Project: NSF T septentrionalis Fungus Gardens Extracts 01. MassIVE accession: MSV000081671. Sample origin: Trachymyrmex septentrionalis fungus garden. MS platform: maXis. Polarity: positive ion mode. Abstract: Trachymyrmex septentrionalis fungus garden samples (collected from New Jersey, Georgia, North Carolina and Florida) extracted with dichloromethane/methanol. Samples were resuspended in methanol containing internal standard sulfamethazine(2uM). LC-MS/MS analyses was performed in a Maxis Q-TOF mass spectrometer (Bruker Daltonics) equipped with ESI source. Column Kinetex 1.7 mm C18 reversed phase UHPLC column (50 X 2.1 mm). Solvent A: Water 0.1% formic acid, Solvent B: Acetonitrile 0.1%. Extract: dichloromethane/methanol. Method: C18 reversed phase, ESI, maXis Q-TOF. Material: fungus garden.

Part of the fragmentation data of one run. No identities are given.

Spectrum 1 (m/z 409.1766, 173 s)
378.157/1.000,373.168/0.216,350.156/0.234,349.144/0.440,347.136/0.578,329.113/0.191,322.166/0.209,321.116/0.208,304.043/0.197,291.110/0.334,251.092/0.295,239.089/0.216,217.122/0.193,174.097/0.234

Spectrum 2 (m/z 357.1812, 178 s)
357.183/0.796,327.166/0.363,326.160/1.000,324.143/0.301,281.129/0.886,279.125/0.307,263.121/0.682,261.110/0.312,260.104/0.352,246.089/0.573,236.107/0.279,223.099/0.349,222.088/0.318,208.075/0.297

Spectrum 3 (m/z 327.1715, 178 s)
327.171/1.000,325.267/0.099,325.158/0.146,311.093/0.100,309.133/0.110,297.150/0.157,296.157/0.324,285.274/0.088,248.107/0.107,238.109/0.092,224.028/0.121,221.114/0.084,202.087/0.086,188.082/0.086

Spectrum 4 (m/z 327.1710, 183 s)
327.170/1.000,309.159/0.045,297.180/0.046,297.158/0.055,296.148/0.134,266.078/0.058,249.144/0.043,216.099/0.045,214.087/0.091,213.130/0.054,212.073/0.047,210.103/0.053,178.085/0.043,173.076/0.075

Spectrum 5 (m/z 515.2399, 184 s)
513.225/0.148,512.257/0.196,440.192/0.189,370.116/0.151,356.087/0.142,354.188/0.344,353.184/1.000,323.173/0.193,322.165/0.557,321.181/0.242,279.121/0.175,277.107/0.227,275.055/0.144,215.103/0.171

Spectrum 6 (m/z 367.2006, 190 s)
367.198/0.638,344.100/0.202,337.190/0.450,337.150/0.184,336.180/1.000,321.163/0.226,305.159/0.343,303.144/0.300,290.112/0.183,265.110/0.298,260.105/0.726,248.114/0.234,224.065/0.202,190.067/0.202

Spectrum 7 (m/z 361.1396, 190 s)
359.206/0.894,283.170/0.929,281.151/0.922,268.109/1.000,267.091/0.830,261.119/0.702,256.103/0.716,242.081/0.865,214.099/0.809,213.077/0.815,209.137/0.915,203.087/0.738,201.125/0.787,176.069/0.986

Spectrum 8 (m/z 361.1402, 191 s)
330.125/0.806,291.171/0.658,285.122/0.572,281.153/0.694,270.114/0.775,265.115/0.689,242.080/0.658,241.081/0.631,238.095/0.887,213.126/0.640,213.078/0.648,205.128/0.703,204.088/1.000,197.133/0.676

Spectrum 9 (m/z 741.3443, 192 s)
354.191/0.230,353.186/1.000,340.173/0.042,323.175/0.074,322.168/0.392

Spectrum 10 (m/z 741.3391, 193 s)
354.188/0.221,353.185/1.000,323.174/0.109,322.167/0.291

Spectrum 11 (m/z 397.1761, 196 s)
395.162/0.188,377.155/0.167,366.158/0.196,309.156/1.000,307.147/0.174,301.179/0.169,291.144/0.178,287.134/0.243,281.133/0.188,277.136/0.201,260.114/0.213,255.175/0.164,250.125/0.178,236.102/0.181

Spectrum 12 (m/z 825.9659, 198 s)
825.969/1.000,822.017/0.094,689.502/0.080,637.228/0.093,623.192/0.080,566.139/0.085,539.081/0.079,536.195/0.072,505.228/0.110,362.121/0.072,312.119/0.087,259.137/0.078,229.126/0.086,191.110/0.088

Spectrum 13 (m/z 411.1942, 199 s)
382.183/0.167,380.171/0.498,363.169/0.120,323.175/1.000,321.167/0.117,310.145/0.165,307.141/0.177,295.143/0.167,263.126/0.131,261.115/0.132,260.106/0.121,258.129/0.147,241.126/0.120,212.067/0.141

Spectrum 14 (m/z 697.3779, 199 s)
565.273/0.266,536.356/0.217,535.327/1.000,517.323/0.800,500.307/0.515,499.301/0.828,497.292/0.217,425.224/0.225,383.156/0.503,369.187/0.931,353.187/0.280,352.070/0.223,338.158/0.258,321.150/0.307

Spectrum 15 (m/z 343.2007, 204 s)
343.201/1.000,325.198/0.086,310.175/0.089,310.158/0.079,281.110/0.073,263.118/0.071,249.157/0.075,235.137/0.068,227.069/0.068,222.088/0.074,210.091/0.105,207.137/0.100,206.096/0.067,186.085/0.079

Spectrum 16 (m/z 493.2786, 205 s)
361.216/0.255,331.156/0.444,314.145/0.304,313.143/1.000,305.151/0.528,281.153/0.339,271.131/0.250,261.100/0.200,260.152/0.198,254.124/0.256,253.125/0.386,251.106/0.187,243.136/0.187,225.127/0.317

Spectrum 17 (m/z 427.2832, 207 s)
425.208/0.318,396.204/0.124,391.264/0.135,379.165/0.123,353.214/0.148,351.168/0.098,303.081/0.133,284.173/0.146,279.174/0.099,277.157/0.101,275.191/0.105,216.123/1.000,201.041/0.102,180.053/0.115

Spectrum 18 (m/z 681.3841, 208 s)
520.335/0.318,519.331/1.000,501.320/0.095,483.311/0.205,474.329/0.130,473.323/0.348,465.296/0.110,455.311/0.067,419.291/0.115,267.160/0.132,233.153/0.112,231.134/0.073,205.161/0.070,187.150/0.073

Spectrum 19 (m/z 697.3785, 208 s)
517.308/0.168,489.318/0.820,481.298/0.174,474.325/0.237,473.324/1.000,471.306/0.444,453.296/0.517,435.287/0.388,267.159/0.142,249.147/0.594,231.137/0.299,203.141/0.300,187.145/0.179,185.129/0.154

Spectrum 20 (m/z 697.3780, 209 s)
490.323/0.208,489.321/1.000,474.329/0.271,473.326/0.838,472.314/0.152,471.314/0.418,455.317/0.178,453.302/0.308,437.301/0.142,435.293/0.194,249.148/0.621,231.137/0.329,203.145/0.297,187.148/0.170

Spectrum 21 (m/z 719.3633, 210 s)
719.366/1.000,559.315/0.096,558.305/0.251,557.309/0.721,513.316/0.233,489.341/0.088,473.325/0.112,457.674/0.114,435.124/0.085,383.190/0.138,338.164/0.116,325.163/0.110,205.157/0.098,197.077/0.153

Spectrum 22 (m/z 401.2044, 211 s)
370.191/0.394,355.169/0.643,353.180/0.434,352.179/0.924,341.150/1.000,340.172/0.291,339.171/0.454,338.167/0.287,324.178/0.293,295.145/0.954,295.119/0.339,277.131/0.599,228.092/0.307,182.079/0.299

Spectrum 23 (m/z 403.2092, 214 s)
403.206/1.000,401.193/0.810,385.202/0.492,355.195/0.504,352.139/0.480,339.131/0.263,335.142/0.434,327.172/0.515,323.139/0.320,313.151/0.501,305.150/0.497,294.131/0.270,277.095/0.374,269.095/0.263

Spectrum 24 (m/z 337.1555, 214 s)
337.153/1.000,317.195/0.200,289.132/0.135,280.133/0.304,279.148/0.242,263.121/0.153,262.127/0.339,251.120/0.181,250.123/0.216,248.105/0.302,247.101/0.219,222.091/0.194,219.099/0.139,191.102/0.163

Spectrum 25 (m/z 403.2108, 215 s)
370.174/0.244,355.202/1.000,353.145/0.243,352.143/0.300,339.129/0.292,335.142/0.330,327.170/0.430,324.136/0.235,323.135/0.385,313.154/0.312,279.111/0.554,277.096/0.426,269.089/0.355,230.128/0.244

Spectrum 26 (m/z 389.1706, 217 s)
341.189/0.324,340.176/0.199,338.157/0.158,329.148/0.193,325.115/0.198,283.150/0.296,267.117/0.218,266.122/0.238,265.110/0.165,252.107/0.218,243.108/0.233,206.135/0.218,205.130/1.000,178.117/0.178

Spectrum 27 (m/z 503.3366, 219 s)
503.341/1.000,469.333/0.331,457.333/0.921,439.318/0.290,397.197/0.286,303.127/0.316,297.157/0.299,264.114/0.333,227.143/0.316,223.147/0.290,219.135/0.551,208.125/0.313,203.135/0.366,193.160/0.422

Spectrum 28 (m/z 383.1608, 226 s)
305.133/0.752,278.145/0.694,277.136/0.533,262.104/0.657,260.108/0.477,258.095/0.463,248.106/0.525,247.096/0.515,246.091/1.000,234.092/0.527,233.082/0.599,222.090/0.479,221.113/0.434,193.087/0.413

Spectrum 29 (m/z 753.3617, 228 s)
713.956/0.104,711.955/0.184,536.132/0.052,441.271/0.047,399.062/0.044,396.675/0.058,361.201/0.051,360.198/0.363,359.197/1.000,329.181/0.195,328.176/0.461,299.136/0.048,294.125/0.050,220.097/0.046

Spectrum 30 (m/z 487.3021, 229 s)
487.300/1.000,367.153/0.136,353.211/0.169,305.144/0.160,269.159/0.142,266.090/0.153,265.121/0.153,255.080/0.141,232.049/0.134,227.146/0.158,211.141/0.137,205.121/0.178,203.142/0.153,201.163/0.148

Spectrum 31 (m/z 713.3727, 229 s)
515.294/0.172,506.317/0.201,505.314/1.000,489.318/0.619,487.297/0.249,460.327/0.196,459.306/0.423,433.267/0.154,419.237/0.174,409.246/0.162,401.228/0.190,383.219/0.220,359.196/0.304,328.172/0.289

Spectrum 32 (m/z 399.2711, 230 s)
399.272/0.301,397.266/0.206,353.190/0.145,338.275/0.316,337.270/1.000,288.167/0.159,287.205/0.171,278.079/0.229,267.076/0.255,263.100/0.324,244.077/0.306,239.112/0.164,239.078/0.244,234.094/0.157

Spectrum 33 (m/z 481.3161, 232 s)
410.274/0.473,409.270/0.522,391.263/0.604,311.206/0.483,301.176/0.532,299.165/1.000,281.151/0.995,251.148/0.406,233.156/0.515,231.139/0.642,229.120/0.525,227.147/0.495,219.074/0.410,185.093/0.773

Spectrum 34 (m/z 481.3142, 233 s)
425.267/0.722,309.185/0.583,299.163/1.000,283.169/0.631,269.076/0.530,265.161/0.555,253.157/0.858,249.106/0.505,247.141/0.593,225.162/0.401,209.135/0.460,197.133/0.499,189.086/0.631,187.111/0.438

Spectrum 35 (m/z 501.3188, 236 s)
499.255/0.680,485.316/0.805,484.284/0.684,455.320/1.000,397.888/0.706,375.103/0.675,363.145/0.610,299.172/0.857,235.090/0.658,231.134/0.636,204.112/0.615,203.142/0.710,197.131/0.762,189.158/0.658

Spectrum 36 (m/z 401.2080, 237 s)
382.273/0.033,355.189/0.061,354.188/0.241,353.185/1.000,337.270/0.105,271.174/0.047,221.095/0.035,218.114/0.037

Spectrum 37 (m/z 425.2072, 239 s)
425.203/1.000,423.231/0.211,398.969/0.219,365.189/0.469,361.198/0.218,335.193/0.204,305.174/0.208,252.122/0.367,251.154/0.425,238.120/0.248,191.072/0.302,185.126/0.198,180.102/0.467,178.087/0.438

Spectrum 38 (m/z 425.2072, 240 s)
425.207/1.000,423.238/0.281,423.194/0.211,365.184/0.207,335.178/0.215,321.156/0.279,320.176/0.226,305.166/0.287,283.171/0.329,257.130/0.187,252.126/0.307,192.102/0.325,180.100/0.425,172.078/0.242

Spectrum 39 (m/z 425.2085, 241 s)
425.204/0.912,365.185/0.336,351.196/0.513,283.168/0.622,279.180/0.362,265.162/0.304,255.172/0.266,252.121/0.843,251.156/0.356,225.126/1.000,207.123/0.268,194.117/0.396,180.102/0.429,172.077/0.341

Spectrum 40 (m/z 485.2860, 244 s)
485.288/1.000,483.196/0.075,419.170/0.063,331.114/0.074,325.222/0.059,309.190/0.087,295.173/0.084,269.082/0.064,253.161/0.069,223.073/0.069,221.121/0.066,211.113/0.058,201.160/0.082,189.097/0.058

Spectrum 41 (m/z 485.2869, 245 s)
485.288/1.000,483.280/0.243,483.223/0.207,482.275/0.218,469.345/0.187,387.212/0.198,309.163/0.214,297.187/0.354,289.160/0.200,274.102/0.185,241.120/0.185,239.146/0.207,183.111/0.196,181.068/0.232

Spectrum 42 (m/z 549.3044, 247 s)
549.302/0.426,467.269/0.356,419.259/0.387,409.275/0.417,391.261/0.365,381.277/0.349,349.215/0.521,245.150/0.622,222.136/0.333,219.137/0.945,217.122/1.000,199.112/0.306,187.110/0.322,175.146/0.349

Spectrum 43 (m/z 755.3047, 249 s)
711.954/0.046,391.207/0.034,390.147/0.172,389.148/0.592,368.167/0.061,367.164/0.066,360.140/0.055,359.136/0.354,358.128/1.000,327.109/0.084

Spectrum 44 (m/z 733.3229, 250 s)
389.145/0.087,370.198/0.071,368.165/0.320,367.165/1.000,366.144/0.071,365.198/0.162,365.148/0.100,364.137/0.077,337.105/0.069,336.143/0.223,333.202/0.068,306.139/0.103,252.105/0.077,188.072/0.118

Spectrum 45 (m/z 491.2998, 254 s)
441.259/0.424,367.189/0.409,353.246/0.494,343.190/0.388,315.158/0.346,313.145/1.000,283.168/0.505,273.112/0.448,255.140/0.884,254.123/0.416,253.120/0.909,227.141/0.465,225.125/0.563,213.093/0.384

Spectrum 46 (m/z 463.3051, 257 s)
461.251/0.374,416.145/0.189,405.185/0.180,401.150/1.000,327.109/0.161,323.098/0.154,301.177/0.158,283.175/0.184,271.172/0.158,249.150/0.203,215.148/0.168,201.095/0.193,199.108/0.165,187.077/0.154

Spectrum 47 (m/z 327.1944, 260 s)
269.152/0.911,259.061/0.206,254.127/0.232,251.145/0.334,237.124/0.260,227.145/0.796,227.101/0.217,225.125/0.477,211.113/0.585,199.115/0.532,191.109/1.000,185.103/0.258,176.081/0.236,173.106/0.309

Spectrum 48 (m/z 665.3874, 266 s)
663.395/0.128,663.327/0.188,520.163/0.114,507.777/0.140,504.335/0.419,503.333/1.000,363.245/0.113,340.221/0.116,293.130/0.126,279.128/0.135,274.227/0.113,249.154/0.162,235.131/0.139,197.138/0.116

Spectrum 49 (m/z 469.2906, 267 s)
469.290/1.000,467.274/0.124,423.252/0.180,407.290/0.135,327.201/0.125,307.125/0.124,287.058/0.121,239.157/0.115,221.163/0.119,221.115/0.124,220.133/0.115,204.126/0.136,200.111/0.154,191.140/0.123

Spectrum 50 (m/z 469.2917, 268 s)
469.291/1.000,467.274/0.150,451.283/0.090,435.297/0.106,343.041/0.070,311.027/0.065,303.200/0.072,293.194/0.066,245.116/0.078,220.088/0.096,217.121/0.066,214.153/0.086,200.161/0.074,194.130/0.130

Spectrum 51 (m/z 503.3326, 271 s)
503.334/1.000,501.316/0.931,500.292/0.368,485.293/0.613,467.270/0.649,457.326/0.554,249.151/0.496,235.170/0.324,231.137/0.619,203.143/0.316,199.111/0.456,197.097/0.316,185.134/0.672,184.071/0.322

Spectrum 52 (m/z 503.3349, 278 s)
503.332/0.526,501.278/0.595,457.327/0.553,439.319/0.682,421.308/1.000,403.299/0.680,385.271/0.812,349.256/0.612,317.212/0.581,203.142/0.535,199.148/0.735,197.133/0.546,187.149/0.673,185.136/0.563

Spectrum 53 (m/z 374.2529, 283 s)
357.086/1.000,343.078/0.595,286.211/0.248,280.975/0.294,247.143/0.257,235.109/0.431,227.183/0.251,225.083/0.254,221.050/0.233,214.102/0.289,211.038/0.423,208.161/0.239,197.092/0.257,195.120/0.525

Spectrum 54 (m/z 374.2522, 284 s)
364.229/0.808,356.273/0.767,339.228/0.659,316.109/0.783,315.184/1.000,298.106/0.667,269.083/0.959,259.102/0.767,234.137/0.725,231.137/0.759,219.072/0.833,213.131/0.700,213.095/0.875,211.155/0.734

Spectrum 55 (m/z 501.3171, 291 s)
499.287/0.722,483.327/0.426,466.292/0.460,465.293/0.532,464.284/1.000,421.310/0.464,361.201/0.405,339.261/0.593,213.165/0.454,211.148/0.620,203.141/0.405,201.166/0.810,199.144/0.390,177.127/0.399

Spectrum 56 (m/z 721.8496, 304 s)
649.437/0.116,648.421/0.116,632.424/0.242,631.418/0.548,630.416/1.000,612.397/0.110,574.351/0.122,440.244/0.216,438.223/0.123,426.218/0.191,421.348/0.262,419.321/0.112,255.084/0.177,191.178/0.144

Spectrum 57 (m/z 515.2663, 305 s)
513.281/0.333,471.306/0.191,455.347/0.158,438.342/0.218,437.337/1.000,420.339/0.195,419.328/0.200,259.175/0.150,227.177/0.192,201.163/0.672,189.164/0.206,187.147/0.269,187.111/0.152,175.157/0.196

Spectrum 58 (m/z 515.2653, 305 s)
513.320/0.234,499.303/0.197,499.272/0.211,438.346/0.497,437.339/1.000,419.349/0.241,393.282/0.195,337.246/0.196,297.256/0.231,249.183/0.263,247.168/0.265,241.195/0.217,199.150/0.263,187.150/0.392

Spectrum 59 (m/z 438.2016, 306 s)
422.334/0.145,407.182/0.230,392.158/0.281,378.181/0.161,377.174/0.145,349.166/0.271,348.168/1.000,320.139/0.344,302.128/0.195,260.104/0.181,259.056/0.169,242.104/0.238,229.200/0.253,227.121/0.152

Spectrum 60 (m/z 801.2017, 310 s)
799.426/0.123,751.659/0.108,667.276/0.112,531.338/0.106,470.257/0.108,469.362/0.109,438.348/0.137,437.345/0.289,318.073/0.146,317.067/0.362,303.218/0.113,274.233/0.106,178.057/0.116,177.054/1.000
